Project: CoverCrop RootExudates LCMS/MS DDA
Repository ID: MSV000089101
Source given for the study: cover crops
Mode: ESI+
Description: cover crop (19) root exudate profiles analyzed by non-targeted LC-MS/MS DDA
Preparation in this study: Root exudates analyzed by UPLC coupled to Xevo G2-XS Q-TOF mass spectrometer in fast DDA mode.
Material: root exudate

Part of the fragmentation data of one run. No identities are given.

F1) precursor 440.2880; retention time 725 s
m/z 109.104 (25%); 111.078 (19%); 167.146 (25%); 171.139 (22%); 194.997 (16%); 233.166 (19%); 235.062 (25%); 245.188 (20%); 250.103 (25%); 312.170 (17%); 315.074 (19%); 328.164 (100%); 341.298 (40%); 343.047 (31%); 384.248 (34%); 385.247 (16%); 385.258 (25%); 394.314 (37%); 399.281 (17%); 400.383 (37%); 422.317 (24%); 423.304 (17%)

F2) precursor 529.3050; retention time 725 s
m/z 110.097 (49%); 132.987 (54%); 180.060 (49%); 251.162 (100%); 265.170 (54%); 279.154 (49%); 280.100 (51%); 284.196 (57%); 324.118 (49%); 325.132 (92%); 331.269 (54%); 351.205 (65%); 374.801 (54%); 428.129 (54%); 461.388 (49%); 472.532 (78%); 487.274 (70%); 489.379 (70%); 501.294 (49%); 511.276 (62%)

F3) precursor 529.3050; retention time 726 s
m/z 111.111 (31%); 200.065 (41%); 205.082 (31%); 207.183 (52%); 220.136 (33%); 231.109 (69%); 232.122 (33%); 241.152 (42%); 251.224 (36%); 271.115 (55%); 335.203 (38%); 362.120 (32%); 391.240 (70%); 400.125 (31%); 429.817 (35%); 444.349 (31%); 446.814 (42%); 448.216 (68%); 448.234 (38%); 449.260 (54%); 511.376 (38%); 529.309 (100%)

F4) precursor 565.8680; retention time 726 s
m/z 59.059 (44%); 95.080 (44%); 103.041 (44%); 133.101 (47%); 173.066 (82%); 205.025 (58%); 216.137 (56%); 233.061 (67%); 268.274 (87%); 311.300 (56%); 341.167 (100%); 407.133 (49%); 407.202 (62%); 442.796 (96%); 443.319 (51%); 447.239 (60%); 450.768 (56%); 469.249 (76%); 485.450 (56%); 492.694 (47%); 507.311 (96%); 519.277 (98%)

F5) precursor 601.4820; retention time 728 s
m/z 115.110 (11%); 121.107 (12%); 133.081 (11%); 133.088 (9%); 207.110 (17%); 221.152 (19%); 221.165 (11%); 264.176 (100%); 315.186 (9%); 332.911 (9%); 369.662 (11%); 377.314 (15%); 430.166 (14%); 430.363 (14%); 453.280 (9%); 455.357 (11%); 496.983 (11%); 531.060 (10%); 541.476 (15%); 543.266 (9%); 565.341 (15%); 585.479 (11%)

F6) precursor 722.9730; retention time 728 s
m/z 133.080 (3%); 191.034 (11%); 259.104 (4%); 297.046 (3%); 450.294 (3%); 514.292 (3%); 537.211 (3%); 602.635 (4%); 606.377 (3%); 625.977 (3%); 636.218 (3%); 650.392 (9%); 665.495 (3%); 672.938 (3%); 680.905 (5%); 694.458 (3%); 694.955 (5%); 695.433 (6%); 695.464 (5%); 701.441 (5%); 714.485 (3%); 722.974 (100%)

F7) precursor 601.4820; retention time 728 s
m/z 89.064 (20%); 133.084 (28%); 156.950 (42%); 175.142 (27%); 226.138 (31%); 244.161 (37%); 264.169 (100%); 265.190 (75%); 269.864 (23%); 343.231 (51%); 389.258 (25%); 401.320 (31%); 402.956 (23%); 427.691 (59%); 448.295 (37%); 451.049 (23%); 498.073 (23%); 503.138 (22%); 525.849 (24%); 543.409 (22%); 555.279 (28%); 583.427 (23%)

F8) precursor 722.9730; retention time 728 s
m/z 131.071 (3%); 160.085 (5%); 166.124 (2%); 223.141 (3%); 239.185 (2%); 246.146 (2%); 255.103 (2%); 303.254 (4%); 385.249 (5%); 392.264 (2%); 501.807 (3%); 506.363 (2%); 570.208 (3%); 579.421 (2%); 597.498 (3%); 609.949 (3%); 610.389 (3%); 655.472 (5%); 663.049 (3%); 694.462 (5%); 694.957 (5%); 722.980 (100%)

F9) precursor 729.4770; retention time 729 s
m/z 133.108 (4%); 163.091 (5%); 224.036 (6%); 305.137 (5%); 356.078 (4%); 402.216 (7%); 421.262 (4%); 421.436 (4%); 438.197 (4%); 441.362 (4%); 446.891 (6%); 486.144 (4%); 499.936 (4%); 522.158 (7%); 571.361 (5%); 610.556 (5%); 653.306 (4%); 673.409 (5%); 685.515 (5%); 694.954 (19%); 729.482 (100%)

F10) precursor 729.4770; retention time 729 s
m/z 135.080 (5%); 160.083 (8%); 191.139 (5%); 296.023 (6%); 348.155 (6%); 372.280 (9%); 380.886 (4%); 425.266 (5%); 425.280 (4%); 457.724 (7%); 470.256 (5%); 512.348 (6%); 584.056 (4%); 605.485 (5%); 607.402 (4%); 614.069 (6%); 637.761 (6%); 649.400 (4%); 694.756 (4%); 695.462 (14%); 727.432 (5%); 729.478 (100%)

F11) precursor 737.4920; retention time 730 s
m/z 188.083 (58%); 267.976 (38%); 273.167 (48%); 355.788 (38%); 384.109 (42%); 397.227 (37%); 411.368 (38%); 471.247 (37%); 513.613 (44%); 567.974 (48%); 577.012 (38%); 608.881 (85%); 610.361 (42%); 623.424 (52%); 628.897 (38%); 652.404 (46%); 683.477 (77%); 696.950 (63%); 697.325 (37%); 707.974 (100%); 708.458 (46%); 709.778 (40%)

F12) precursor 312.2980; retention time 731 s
m/z 74.057 (5%); 85.099 (4%); 95.083 (6%); 102.092 (5%); 125.099 (6%); 137.012 (5%); 144.136 (5%); 164.983 (6%); 167.086 (4%); 173.100 (4%); 183.076 (4%); 213.111 (9%); 227.087 (5%); 245.097 (4%); 256.140 (4%); 256.263 (100%); 256.278 (35%); 257.269 (13%); 258.100 (4%); 258.283 (5%)

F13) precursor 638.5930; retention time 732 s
m/z 97.102 (1%); 140.953 (1%); 227.201 (2%); 231.120 (1%); 239.131 (3%); 283.239 (1%); 283.264 (100%); 284.267 (19%); 289.223 (2%); 311.297 (89%); 311.323 (7%); 312.303 (21%); 327.135 (3%); 389.248 (1%); 489.102 (3%); 540.354 (1%); 571.559 (4%); 577.305 (1%); 578.298 (2%); 593.318 (1%); 596.354 (2%); 622.090 (1%)

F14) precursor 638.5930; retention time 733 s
m/z 107.973 (2%); 195.179 (3%); 235.152 (1%); 267.166 (1%); 283.264 (100%); 283.856 (1%); 284.256 (4%); 284.277 (11%); 311.296 (80%); 312.288 (2%); 312.302 (6%); 320.112 (2%); 329.155 (1%); 357.762 (1%); 390.036 (2%); 403.073 (1%); 513.462 (1%); 550.130 (2%); 574.482 (1%); 580.446 (2%); 598.366 (1%); 598.459 (1%)

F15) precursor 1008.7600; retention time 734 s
m/z 262.198 (28%); 313.307 (25%); 445.411 (31%); 498.816 (34%); 599.093 (25%); 608.240 (25%); 636.071 (24%); 686.465 (24%); 690.996 (21%); 733.430 (35%); 747.886 (19%); 779.708 (21%); 839.542 (20%); 886.651 (20%); 891.769 (31%); 918.120 (19%); 924.902 (19%); 991.082 (33%); 991.682 (19%); 991.721 (19%); 1008.753 (100%)

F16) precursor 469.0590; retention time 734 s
m/z 95.083 (41%); 133.089 (44%); 134.091 (38%); 137.138 (34%); 157.083 (30%); 196.126 (51%); 199.142 (36%); 213.158 (39%); 263.014 (36%); 315.152 (31%); 371.155 (30%); 407.172 (44%); 427.251 (41%); 428.203 (100%); 428.982 (30%); 429.194 (92%); 429.228 (30%)

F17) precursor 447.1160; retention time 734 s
m/z 147.070 (15%); 147.094 (5%); 152.115 (4%); 155.144 (4%); 183.039 (4%); 207.032 (100%); 208.025 (4%); 208.035 (5%); 223.067 (42%); 225.053 (5%); 291.226 (5%); 326.962 (4%); 341.023 (76%); 342.027 (15%); 342.321 (4%); 354.699 (10%); 375.320 (4%); 386.095 (4%); 389.309 (23%); 391.344 (6%); 429.076 (5%); 430.297 (8%)

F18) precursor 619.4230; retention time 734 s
m/z 96.918 (8%); 117.098 (6%); 144.937 (5%); 160.077 (9%); 224.204 (8%); 334.767 (6%); 350.200 (6%); 352.301 (6%); 353.236 (8%); 388.669 (5%); 420.167 (8%); 453.819 (5%); 477.319 (6%); 510.309 (6%); 511.406 (11%); 518.850 (9%); 553.418 (6%); 575.423 (5%); 596.712 (7%); 601.295 (16%); 601.475 (5%); 619.432 (100%)

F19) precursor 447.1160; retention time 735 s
m/z 73.047 (10%); 73.052 (5%); 147.066 (9%); 147.074 (27%); 207.031 (73%); 207.042 (27%); 208.035 (15%); 223.067 (42%); 224.067 (13%); 224.076 (9%); 243.878 (8%); 275.069 (5%); 306.241 (7%); 324.993 (5%); 341.019 (100%); 341.032 (32%); 342.021 (33%); 375.096 (5%); 389.300 (14%); 389.326 (7%); 407.290 (8%); 429.077 (9%)

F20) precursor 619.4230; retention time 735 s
m/z 173.101 (4%); 200.106 (5%); 209.155 (4%); 278.168 (3%); 341.293 (5%); 343.173 (4%); 361.120 (6%); 363.294 (3%); 392.945 (4%); 427.357 (3%); 463.295 (5%); 475.395 (5%); 496.325 (5%); 515.157 (4%); 532.361 (4%); 539.430 (4%); 545.314 (6%); 545.356 (3%); 559.983 (3%); 580.341 (3%); 607.553 (5%); 619.422 (100%)

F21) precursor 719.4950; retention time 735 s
m/z 115.074 (38%); 151.075 (28%); 185.109 (32%); 214.174 (37%); 251.195 (40%); 255.185 (43%); 313.184 (28%); 389.153 (28%); 430.353 (43%); 443.359 (57%); 487.332 (40%); 492.679 (52%); 550.352 (31%); 578.516 (32%); 590.453 (31%); 591.144 (100%); 614.396 (35%); 636.977 (37%); 679.409 (34%); 702.499 (54%); 702.969 (31%); 707.281 (31%)

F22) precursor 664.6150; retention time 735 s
m/z 67.058 (25%); 101.067 (17%); 173.075 (14%); 210.031 (14%); 217.078 (15%); 283.844 (12%); 309.279 (100%); 309.295 (48%); 310.283 (13%); 311.295 (82%); 311.308 (25%); 337.306 (14%); 370.265 (12%); 375.202 (17%); 421.825 (18%); 457.128 (14%); 474.315 (18%); 483.363 (12%); 516.725 (12%); 529.245 (16%); 589.162 (13%); 620.420 (20%)

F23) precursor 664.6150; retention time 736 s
m/z 59.055 (6%); 81.031 (4%); 161.057 (4%); 258.107 (4%); 272.795 (5%); 309.277 (23%); 309.304 (6%); 310.281 (12%); 311.288 (15%); 311.300 (26%); 391.263 (6%); 397.206 (4%); 434.988 (5%); 555.453 (4%); 587.202 (12%); 594.217 (4%); 601.488 (6%); 606.266 (4%); 623.401 (4%); 646.297 (4%); 663.076 (4%); 664.624 (100%)

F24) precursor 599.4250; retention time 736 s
m/z 130.069 (61%); 147.067 (45%); 150.091 (34%); 227.061 (32%); 229.155 (38%); 259.149 (43%); 310.949 (39%); 329.225 (45%); 364.953 (55%); 380.227 (36%); 390.373 (36%); 392.184 (38%); 417.255 (36%); 431.234 (100%); 480.379 (64%); 487.181 (50%); 526.375 (34%); 549.363 (54%); 553.357 (80%); 568.376 (34%); 572.677 (41%); 577.349 (32%)

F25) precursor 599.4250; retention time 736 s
m/z 82.072 (57%); 111.114 (47%); 133.081 (45%); 133.092 (73%); 227.131 (57%); 237.103 (37%); 259.126 (78%); 275.078 (39%); 293.183 (100%); 315.000 (76%); 317.152 (67%); 338.138 (43%); 363.197 (45%); 393.351 (55%); 397.203 (43%); 404.796 (57%); 410.271 (57%); 451.299 (65%); 494.816 (55%); 514.355 (49%); 553.205 (86%); 577.029 (43%)

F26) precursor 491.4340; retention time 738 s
m/z 119.085 (4%); 130.099 (12%); 135.114 (4%); 136.122 (7%); 154.122 (100%); 154.133 (19%); 155.127 (12%); 155.135 (4%); 171.150 (47%); 172.142 (4%); 172.150 (7%); 208.135 (5%); 245.101 (5%); 251.206 (6%); 292.153 (5%); 307.111 (4%); 321.315 (13%); 344.137 (7%); 411.279 (3%); 433.306 (5%); 451.245 (4%); 474.409 (4%)

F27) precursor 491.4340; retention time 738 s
m/z 88.024 (5%); 96.082 (6%); 135.126 (4%); 151.150 (7%); 154.124 (100%); 171.152 (26%); 172.146 (7%); 192.934 (5%); 200.868 (5%); 208.216 (4%); 247.220 (6%); 249.052 (4%); 294.198 (4%); 317.125 (4%); 363.043 (5%); 389.228 (4%); 391.296 (10%); 406.305 (4%); 451.297 (12%); 457.426 (11%); 458.439 (5%); 475.438 (5%)

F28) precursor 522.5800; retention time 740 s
m/z 107.089 (79%); 111.006 (40%); 149.096 (38%); 175.014 (100%); 193.198 (40%); 201.071 (40%); 242.105 (38%); 260.156 (83%); 285.849 (83%); 314.277 (36%); 317.175 (36%); 342.917 (36%); 364.141 (40%); 380.163 (57%); 408.200 (42%); 436.327 (83%); 440.066 (53%); 481.324 (43%); 482.256 (81%); 483.297 (60%); 483.351 (49%); 490.435 (47%)

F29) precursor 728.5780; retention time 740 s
m/z 71.080 (44%); 111.117 (33%); 133.087 (33%); 236.208 (35%); 252.158 (44%); 295.115 (37%); 370.192 (35%); 391.363 (37%); 450.188 (39%); 459.279 (41%); 537.316 (39%); 546.164 (52%); 553.427 (65%); 559.035 (52%); 583.023 (41%); 586.236 (100%); 629.321 (37%); 646.961 (39%); 694.289 (46%); 712.315 (44%); 728.573 (43%); 728.589 (87%)

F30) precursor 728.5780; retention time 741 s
m/z 117.094 (58%); 123.944 (56%); 155.107 (94%); 162.121 (67%); 308.732 (56%); 314.940 (58%); 317.086 (58%); 377.176 (53%); 384.791 (53%); 394.126 (75%); 441.173 (56%); 455.403 (61%); 491.819 (61%); 500.127 (83%); 510.222 (64%); 528.422 (92%); 555.363 (58%); 661.495 (100%); 663.946 (53%); 707.933 (56%); 710.468 (56%); 728.582 (67%)

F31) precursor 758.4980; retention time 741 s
m/z 117.086 (6%); 127.943 (7%); 184.068 (6%); 295.163 (8%); 341.178 (6%); 414.696 (8%); 418.655 (5%); 487.019 (6%); 488.299 (6%); 559.339 (6%); 581.334 (6%); 581.357 (17%); 614.895 (9%); 620.393 (7%); 672.361 (9%); 678.002 (18%); 698.234 (6%); 699.429 (7%); 717.962 (5%); 735.435 (5%); 740.477 (8%); 758.492 (100%)

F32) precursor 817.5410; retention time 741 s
m/z 117.099 (8%); 125.941 (5%); 184.082 (8%); 362.951 (6%); 407.937 (7%); 475.005 (8%); 563.041 (6%); 565.154 (4%); 607.203 (18%); 630.535 (6%); 645.312 (4%); 656.320 (4%); 690.376 (5%); 701.709 (6%); 748.375 (4%); 756.804 (8%); 771.278 (6%); 777.035 (7%); 817.542 (100%)

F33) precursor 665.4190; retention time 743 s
m/z 132.037 (44%); 139.151 (59%); 188.150 (49%); 219.092 (59%); 278.182 (59%); 321.243 (63%); 347.091 (51%); 389.154 (59%); 417.225 (49%); 478.160 (49%); 488.212 (56%); 524.490 (56%); 526.305 (46%); 527.379 (49%); 530.221 (44%); 535.338 (66%); 584.071 (100%); 592.334 (46%); 624.374 (59%); 648.428 (66%); 648.633 (90%)

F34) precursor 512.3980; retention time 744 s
m/z 89.061 (60%); 133.082 (21%); 133.091 (64%); 134.090 (21%); 135.117 (26%); 177.111 (46%); 179.179 (20%); 239.106 (31%); 249.209 (24%); 256.279 (21%); 271.054 (21%); 271.146 (32%); 283.175 (21%); 283.258 (25%); 331.170 (40%); 369.197 (23%); 392.201 (25%); 453.354 (38%); 455.332 (21%); 471.238 (100%); 472.256 (26%); 472.311 (25%)

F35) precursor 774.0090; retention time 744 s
m/z 104.083 (3%); 117.103 (8%); 291.195 (4%); 347.189 (5%); 369.126 (6%); 415.197 (3%); 417.117 (5%); 494.337 (4%); 529.688 (5%); 581.661 (5%); 605.229 (4%); 609.171 (3%); 615.309 (4%); 626.267 (3%); 713.375 (12%); 715.454 (5%); 727.453 (7%); 728.447 (6%); 733.294 (4%); 757.449 (4%); 766.967 (4%); 774.004 (100%)

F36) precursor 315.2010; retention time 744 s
m/z 129.021 (18%); 131.051 (17%); 145.090 (17%); 159.040 (34%); 173.093 (35%); 174.016 (18%); 187.149 (24%); 190.834 (43%); 201.049 (20%); 229.104 (17%); 230.173 (19%); 259.162 (100%); 260.170 (35%); 267.148 (20%); 273.136 (20%); 300.201 (19%); 300.212 (19%)

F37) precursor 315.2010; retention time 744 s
m/z 107.047 (11%); 117.069 (12%); 129.017 (17%); 151.035 (11%); 169.107 (13%); 184.118 (12%); 189.107 (34%); 192.139 (13%); 194.110 (24%); 199.991 (14%); 228.175 (14%); 245.145 (16%); 252.267 (13%); 256.273 (16%); 259.171 (100%); 259.188 (16%); 260.178 (16%); 274.160 (11%); 299.193 (12%); 300.213 (23%); 301.086 (11%); 301.210 (16%)

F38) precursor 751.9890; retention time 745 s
m/z 101.070 (61%); 117.089 (76%); 227.093 (64%); 310.867 (100%); 366.416 (61%); 433.366 (61%); 440.731 (67%); 441.290 (64%); 456.381 (67%); 558.092 (67%); 562.429 (61%); 579.180 (61%); 603.370 (100%); 636.700 (61%); 668.977 (61%); 685.407 (76%); 689.510 (64%); 707.423 (64%); 717.415 (67%); 722.257 (73%); 722.343 (73%); 733.514 (82%)

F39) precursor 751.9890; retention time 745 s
m/z 96.917 (53%); 301.079 (56%); 335.211 (82%); 414.279 (53%); 419.192 (51%); 438.906 (56%); 444.815 (49%); 455.312 (49%); 467.962 (47%); 470.835 (44%); 506.138 (44%); 527.357 (98%); 561.366 (73%); 563.326 (53%); 582.875 (100%); 587.377 (53%); 592.356 (96%); 659.873 (82%); 682.457 (87%); 689.330 (47%); 712.944 (51%); 735.385 (51%)

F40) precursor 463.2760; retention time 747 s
m/z 89.977 (40%); 174.023 (43%); 193.124 (38%); 213.046 (34%); 216.980 (67%); 223.058 (64%); 227.235 (40%); 242.045 (45%); 251.047 (64%); 262.867 (50%); 263.160 (34%); 271.063 (41%); 271.135 (93%); 279.229 (45%); 281.033 (43%); 351.158 (36%); 351.173 (33%); 351.192 (62%); 369.263 (34%); 403.305 (43%); 422.332 (36%); 423.267 (100%)

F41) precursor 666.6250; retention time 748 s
m/z 117.090 (24%); 125.088 (14%); 144.085 (19%); 178.124 (16%); 184.107 (12%); 187.115 (30%); 215.167 (14%); 229.206 (35%); 251.193 (37%); 301.081 (14%); 311.292 (100%); 311.315 (64%); 312.308 (44%); 339.265 (23%); 340.755 (15%); 361.353 (12%); 363.887 (14%); 381.200 (12%); 464.744 (16%); 476.213 (12%); 594.383 (12%); 599.415 (13%)

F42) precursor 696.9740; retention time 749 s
m/z 133.104 (13%); 137.129 (14%); 145.120 (14%); 186.129 (14%); 211.105 (13%); 271.268 (14%); 311.287 (51%); 311.299 (100%); 380.154 (35%); 387.222 (13%); 395.249 (25%); 409.099 (26%); 419.190 (13%); 425.120 (14%); 430.281 (13%); 442.290 (14%); 554.326 (19%); 571.359 (16%); 583.400 (13%); 597.381 (13%); 605.939 (16%); 674.764 (16%)

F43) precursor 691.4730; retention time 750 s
m/z 279.164 (23%); 281.135 (18%); 301.143 (19%); 323.080 (25%); 337.309 (23%); 393.175 (19%); 410.207 (21%); 411.425 (19%); 416.761 (26%); 444.992 (19%); 473.344 (30%); 507.279 (27%); 516.420 (29%); 532.209 (22%); 532.267 (17%); 548.086 (21%); 618.292 (18%); 647.347 (21%); 651.303 (17%); 663.955 (17%); 665.098 (32%); 691.466 (100%)

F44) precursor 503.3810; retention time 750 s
m/z 91.058 (100%); 174.998 (68%); 184.095 (53%); 193.091 (61%); 222.045 (72%); 243.103 (39%); 259.030 (49%); 291.223 (40%); 304.257 (40%); 334.128 (40%); 347.223 (40%); 371.979 (39%); 389.258 (54%); 413.170 (68%); 413.279 (40%); 415.411 (39%); 416.404 (68%); 416.419 (58%); 444.370 (51%); 447.333 (53%); 457.367 (46%); 485.402 (77%)

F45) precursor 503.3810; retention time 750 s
m/z 110.101 (23%); 119.088 (30%); 136.077 (32%); 157.131 (32%); 214.042 (27%); 217.019 (22%); 228.111 (21%); 237.144 (49%); 263.096 (36%); 279.161 (24%); 298.118 (22%); 333.008 (30%); 334.244 (21%); 371.120 (23%); 415.380 (68%); 416.403 (40%); 425.007 (23%); 440.349 (23%); 441.417 (74%); 443.129 (31%); 462.209 (27%); 485.405 (100%)

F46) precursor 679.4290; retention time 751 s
m/z 117.092 (5%); 275.196 (4%); 293.215 (4%); 301.085 (5%); 322.101 (4%); 402.355 (5%); 409.264 (15%); 461.280 (8%); 498.823 (7%); 505.343 (9%); 522.537 (6%); 523.542 (4%); 569.433 (6%); 611.390 (6%); 613.356 (8%); 621.447 (6%); 647.320 (5%); 662.448 (4%); 679.428 (100%)

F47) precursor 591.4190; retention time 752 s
m/z 105.070 (38%); 145.056 (43%); 160.073 (40%); 213.146 (53%); 227.119 (45%); 245.235 (43%); 345.113 (100%); 353.920 (49%); 368.136 (43%); 437.172 (53%); 439.036 (96%); 451.943 (45%); 460.541 (45%); 461.319 (79%); 492.883 (38%); 507.035 (64%); 508.657 (40%); 517.376 (51%); 534.433 (40%); 550.161 (47%); 575.332 (55%)

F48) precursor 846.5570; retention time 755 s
m/z 245.066 (9%); 281.081 (6%); 296.013 (7%); 427.301 (6%); 429.197 (5%); 511.313 (5%); 520.928 (7%); 561.386 (6%); 684.801 (6%); 707.068 (11%); 722.475 (5%); 737.518 (23%); 741.230 (6%); 789.713 (7%); 793.491 (5%); 795.106 (5%); 816.855 (6%); 846.557 (100%)

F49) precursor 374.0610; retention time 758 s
m/z 67.063 (8%); 73.044 (12%); 73.052 (16%); 119.096 (21%); 135.122 (9%); 229.164 (8%); 245.279 (12%); 251.030 (15%); 251.982 (7%); 267.001 (44%); 267.017 (36%); 267.999 (100%); 268.012 (18%); 268.995 (69%); 269.999 (31%); 276.046 (11%); 288.118 (8%); 312.018 (8%); 340.045 (7%); 356.072 (30%); 358.272 (8%); 358.838 (41%)

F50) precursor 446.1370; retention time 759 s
m/z 73.050 (47%); 121.087 (16%); 147.069 (78%); 151.151 (29%); 208.048 (74%); 223.065 (15%); 235.135 (17%); 267.003 (33%); 274.175 (38%); 312.056 (15%); 315.180 (61%); 325.991 (36%); 341.017 (100%); 342.025 (41%); 343.009 (50%); 343.032 (82%); 349.229 (20%); 360.343 (26%); 388.313 (17%); 404.279 (17%); 405.269 (42%); 428.301 (15%)

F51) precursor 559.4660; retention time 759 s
m/z 89.061 (4%); 138.973 (4%); 145.022 (7%); 174.030 (4%); 202.080 (4%); 222.147 (100%); 223.144 (11%); 223.153 (10%); 277.055 (5%); 277.220 (4%); 330.191 (7%); 331.117 (4%); 356.003 (4%); 458.956 (4%); 471.428 (14%); 486.373 (7%); 487.256 (4%); 496.343 (4%); 519.262 (4%); 519.317 (4%); 519.815 (8%); 528.345 (4%)

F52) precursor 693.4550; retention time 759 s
m/z 189.052 (18%); 250.122 (6%); 336.058 (8%); 341.175 (5%); 350.161 (6%); 384.941 (7%); 409.259 (8%); 451.007 (6%); 484.970 (8%); 492.822 (6%); 518.340 (5%); 601.698 (6%); 608.977 (6%); 619.019 (9%); 633.165 (11%); 635.150 (23%); 636.157 (8%); 636.170 (18%); 641.503 (5%); 649.046 (8%); 686.296 (5%); 693.457 (100%)

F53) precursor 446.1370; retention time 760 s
m/z 147.064 (30%); 147.113 (36%); 148.062 (48%); 191.002 (100%); 191.082 (50%); 209.078 (35%); 209.119 (35%); 223.072 (38%); 267.015 (79%); 269.772 (32%); 313.149 (92%); 319.073 (30%); 324.995 (55%); 341.022 (55%); 342.016 (61%); 343.019 (38%); 360.304 (61%); 364.964 (55%); 374.252 (30%); 401.338 (32%); 405.336 (30%); 428.282 (30%)

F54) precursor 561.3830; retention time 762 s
m/z 57.068 (28%); 208.101 (100%); 214.941 (35%); 224.209 (49%); 229.119 (29%); 240.830 (25%); 249.051 (22%); 262.146 (24%); 310.852 (43%); 333.226 (51%); 339.284 (39%); 346.053 (22%); 353.230 (22%); 422.235 (24%); 461.238 (25%); 490.300 (34%); 495.336 (23%); 499.441 (25%); 515.141 (25%); 515.286 (25%); 520.255 (24%); 521.274 (30%)

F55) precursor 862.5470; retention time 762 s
m/z 117.093 (4%); 174.022 (4%); 231.130 (5%); 370.773 (5%); 511.999 (4%); 578.145 (4%); 604.413 (13%); 623.309 (4%); 657.094 (5%); 728.210 (4%); 765.453 (7%); 783.841 (4%); 806.416 (4%); 815.450 (3%); 822.987 (4%); 834.571 (4%); 845.687 (4%); 862.551 (100%)

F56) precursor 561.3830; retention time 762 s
m/z 175.141 (55%); 179.118 (45%); 181.036 (86%); 201.151 (59%); 203.180 (52%); 212.871 (45%); 225.195 (50%); 233.092 (59%); 241.227 (50%); 247.219 (100%); 259.090 (48%); 263.121 (45%); 277.140 (50%); 294.228 (55%); 439.820 (52%); 476.367 (59%); 501.397 (43%); 517.436 (45%); 518.332 (45%); 527.409 (43%); 547.292 (50%); 559.814 (45%)

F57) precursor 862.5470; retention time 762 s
m/z 161.078 (6%); 246.141 (12%); 415.964 (6%); 540.402 (8%); 559.935 (8%); 588.328 (6%); 652.348 (8%); 765.532 (8%); 804.942 (6%); 827.392 (8%); 862.546 (100%)

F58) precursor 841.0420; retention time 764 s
m/z 164.933 (6%); 175.137 (7%); 344.034 (5%); 424.764 (6%); 445.170 (6%); 546.390 (11%); 581.384 (6%); 594.275 (5%); 619.807 (8%); 639.082 (6%); 652.871 (5%); 666.910 (7%); 693.596 (6%); 737.461 (6%); 740.434 (7%); 754.977 (6%); 802.173 (8%); 818.205 (11%); 819.096 (5%); 823.308 (5%); 828.517 (6%); 841.039 (100%)

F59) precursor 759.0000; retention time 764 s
m/z 117.062 (6%); 241.087 (6%); 277.103 (6%); 385.935 (9%); 405.163 (8%); 479.966 (6%); 668.426 (5%); 669.380 (11%); 737.499 (6%); 741.014 (6%); 742.492 (15%); 749.825 (12%); 759.002 (100%)

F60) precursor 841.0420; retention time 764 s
m/z 139.072 (3%); 173.110 (5%); 378.290 (4%); 404.116 (6%); 456.103 (3%); 498.763 (3%); 523.797 (3%); 614.452 (3%); 642.123 (3%); 676.626 (3%); 689.989 (3%); 690.436 (3%); 696.950 (3%); 714.958 (5%); 759.969 (3%); 821.811 (3%); 823.468 (3%); 823.642 (3%); 824.970 (3%); 841.042 (100%)

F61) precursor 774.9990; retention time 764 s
m/z 175.084 (2%); 177.109 (2%); 178.136 (2%); 186.134 (4%); 191.131 (3%); 191.181 (5%); 231.162 (3%); 234.914 (2%); 262.195 (2%); 268.076 (2%); 383.210 (3%); 427.196 (2%); 480.800 (2%); 548.335 (3%); 589.396 (2%); 601.335 (3%); 657.258 (2%); 659.838 (2%); 671.503 (4%); 680.534 (2%); 732.416 (2%); 774.998 (100%)

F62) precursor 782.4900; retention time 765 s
m/z 103.012 (7%); 177.114 (6%); 232.987 (5%); 237.127 (6%); 243.094 (5%); 353.233 (8%); 393.289 (5%); 413.290 (7%); 431.245 (6%); 557.389 (5%); 578.993 (5%); 579.307 (7%); 592.393 (6%); 655.126 (6%); 665.139 (5%); 702.290 (5%); 715.306 (7%); 720.574 (5%); 727.430 (7%); 773.987 (5%); 782.480 (100%)

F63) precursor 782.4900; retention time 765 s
m/z 161.116 (19%); 263.165 (30%); 348.923 (19%); 377.141 (18%); 386.365 (34%); 393.275 (21%); 393.300 (100%); 413.286 (40%); 433.830 (19%); 449.296 (22%); 449.676 (29%); 497.102 (30%); 502.452 (38%); 545.892 (50%); 562.233 (19%); 580.299 (22%); 584.486 (22%); 673.673 (53%); 718.549 (25%); 743.298 (22%); 745.597 (25%); 755.424 (21%)
